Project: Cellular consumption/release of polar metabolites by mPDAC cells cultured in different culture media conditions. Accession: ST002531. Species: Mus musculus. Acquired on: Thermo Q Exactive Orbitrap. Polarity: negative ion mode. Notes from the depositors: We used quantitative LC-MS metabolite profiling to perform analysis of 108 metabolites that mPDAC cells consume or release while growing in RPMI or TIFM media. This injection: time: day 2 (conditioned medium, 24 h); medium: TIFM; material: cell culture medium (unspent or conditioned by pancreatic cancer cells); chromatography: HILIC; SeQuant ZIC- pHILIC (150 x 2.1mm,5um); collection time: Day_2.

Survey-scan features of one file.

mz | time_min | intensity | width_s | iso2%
175.956 | 14.73 | 3.1e4 | 19 | -
77.970 | 14.73 | 2.0e4 | 37 | -
662.406 | 14.73 | 2.0e4 | 27 | -
115.005 | 14.75 | 4.0e4 | 23 | -
159.548 | 14.77 | 2.0e4 | 20 | -
94.994 | 14.79 | 1.4e5 | 14 | -
172.967 | 14.83 | 4.7e4 | 17 | -
297.975 | 14.85 | 2.0e4 | 16 | -
77.015 | 14.87 | 4.9e4 | 25 | -
637.941 | 14.89 | 2.3e4 | 8 | -
637.954 | 14.91 | 3.0e4 | 18 | -
334.968 | 14.91 | 2.5e4 | 8 | -
103.702 | 14.91 | 2.0e4 | 12 | -
76.971 | 14.93 | 2.5e5 | 8 | -
94.978 | 14.93 | 8.2e4 | 5 | -
865.173 | 14.93 | 2.2e4 | 13 | -
753.670 | 14.93 | 2.1e4 | 20 | -
194.898 | 14.95 | 4.2e4 | 30 | -
159.488 | 14.97 | 3.5e4 | 23 | -
241.967 | 14.97 | 2.0e4 | 48 | -
448.849 | 14.99 | 2.2e4 | 16 | -
159.491 | 15.01 | 3.7e4 | 82 | -
118.010 | 15.01 | 2.2e4 | 10 | -
176.897 | 15.03 | 3.9e4 | 45 | -
291.896 | 15.03 | 3.5e4 | 54 | -
121.030 | 15.03 | 2.2e4 | 90 | -
637.962 | 15.05 | 2.4e4 | 13 | -
222.917 | 15.05 | 2.2e4 | 21 | -
423.973 | 15.07 | 3.2e4 | 7 | -
115.922 | 15.07 | 2.6e4 | 19 | -
196.978 | 15.13 | 2.1e4 | 12 | -
274.883 | 15.15 | 1.2e5 | 67 | -
94.978 | 15.17 | 1.0e5 | 7 | -
428.841 | 15.17 | 6.1e4 | 50 | -
94.971 | 15.17 | 4.6e4 | 8 | -
172.952 | 15.17 | 4.5e4 | 32 | -
115.004 | 15.17 | 4.2e4 | 12 | -
194.933 | 15.17 | 2.1e4 | 17 | -
194.899 | 15.19 | 4.7e4 | 29 | -
107.935 | 15.19 | 2.2e4 | 75 | -
103.702 | 15.19 | 2.1e4 | 7 | -
352.861 | 15.21 | 4.1e4 | 45 | -
171.068 | 15.21 | 2.0e4 | 87 | -
193.913 | 15.21 | 2.0e4 | 60 | -
87.317 | 15.23 | 2.0e4 | 35 | -
423.933 | 15.23 | 2.0e4 | 29 | -
117.930 | 15.25 | 2.5e5 | 62 | -
350.864 | 15.25 | 2.5e5 | 59 | -
94.994 | 15.25 | 1.6e5 | 5 | -
197.905 | 15.25 | 3.4e4 | 36 | -
290.896 | 15.27 | 1.4e5 | 70 | -
553.712 | 15.27 | 2.3e4 | 7 | -
337.901 | 15.27 | 2.1e4 | 135 | -
103.702 | 15.27 | 2.0e4 | 6 | -
446.852 | 15.29 | 4.0e4 | 59 | -
172.967 | 15.29 | 3.2e4 | 19 | -
99.927 | 15.29 | 2.6e4 | 51 | -
334.966 | 15.29 | 2.4e4 | 10 | -
348.869 | 15.29 | 2.1e4 | 36 | -
94.994 | 15.32 | 1.4e5 | 6 | -
114.935 | 15.32 | 9.8e4 | 60 | -
506.818 | 15.32 | 2.5e4 | 46 | -
369.874 | 15.32 | 2.0e4 | 56 | -
351.863 | 15.34 | 6.4e4 | 58 | -
270.891 | 15.36 | 7.8e4 | 42 | -
118.934 | 15.36 | 2.8e4 | 21 | -
368.875 | 15.38 | 6.6e4 | 56 | -
118.928 | 15.38 | 6.0e4 | 65 | -
143.917 | 15.38 | 4.5e4 | 56 | -
423.975 | 15.38 | 3.3e4 | 9 | -
200.953 | 15.38 | 2.1e4 | 11 | -
662.406 | 15.38 | 2.1e4 | 5 | -
275.882 | 15.40 | 2.3e4 | 40 | -
398.876 | 15.42 | 2.4e4 | 16 | -
160.951 | 15.42 | 2.2e4 | 115 | -
553.768 | 15.42 | 2.1e4 | 5 | -
194.915 | 15.44 | 3.9e4 | 32 | -
112.938 | 15.50 | 1.1e5 | 15 | -
194.900 | 15.50 | 4.0e4 | 11 | -
753.656 | 15.52 | 2.0e4 | 18 | -
188.417 | 15.56 | 2.2e4 | 23 | -
637.957 | 15.60 | 2.8e4 | 22 | -
423.945 | 15.60 | 2.0e4 | 17 | -
115.004 | 15.70 | 3.2e4 | 9 | -
159.488 | 15.72 | 3.5e4 | 7 | -
135.032 | 15.72 | 2.0e4 | 29 | -
115.005 | 15.78 | 3.2e4 | 16 | -
423.970 | 15.78 | 2.7e4 | 6 | -
865.179 | 15.78 | 2.2e4 | 26 | -
94.994 | 15.84 | 2.0e5 | 17 | -
238.894 | 15.88 | 2.0e5 | 18 | -
252.926 | 15.88 | 2.5e4 | 21 | -
423.934 | 15.88 | 2.5e4 | 9 | -
118.943 | 15.90 | 2.5e4 | 17 | -
260.876 | 15.92 | 4.1e4 | 17 | -
753.662 | 15.92 | 2.0e4 | 16 | -
94.978 | 15.94 | 7.8e4 | 15 | -
318.861 | 15.94 | 4.2e4 | 21 | -
158.927 | 15.96 | 2.5e4 | 12 | -
76.971 | 16.02 | 2.4e5 | 6 | -
194.917 | 16.09 | 2.3e4 | 17 | -
94.990 | 16.11 | 4.9e4 | 17 | -
172.952 | 16.15 | 4.3e4 | 27 | -
448.850 | 16.19 | 2.0e4 | 17 | -
94.994 | 16.21 | 2.0e5 | 5 | -
115.005 | 16.23 | 3.2e4 | 21 | -
76.971 | 16.25 | 2.5e5 | 13 | -
172.953 | 16.31 | 3.5e4 | 12 | -
423.930 | 16.31 | 2.1e4 | 9 | -
94.978 | 16.33 | 9.0e4 | 18 | -
94.994 | 16.35 | 2.3e5 | 11 | -
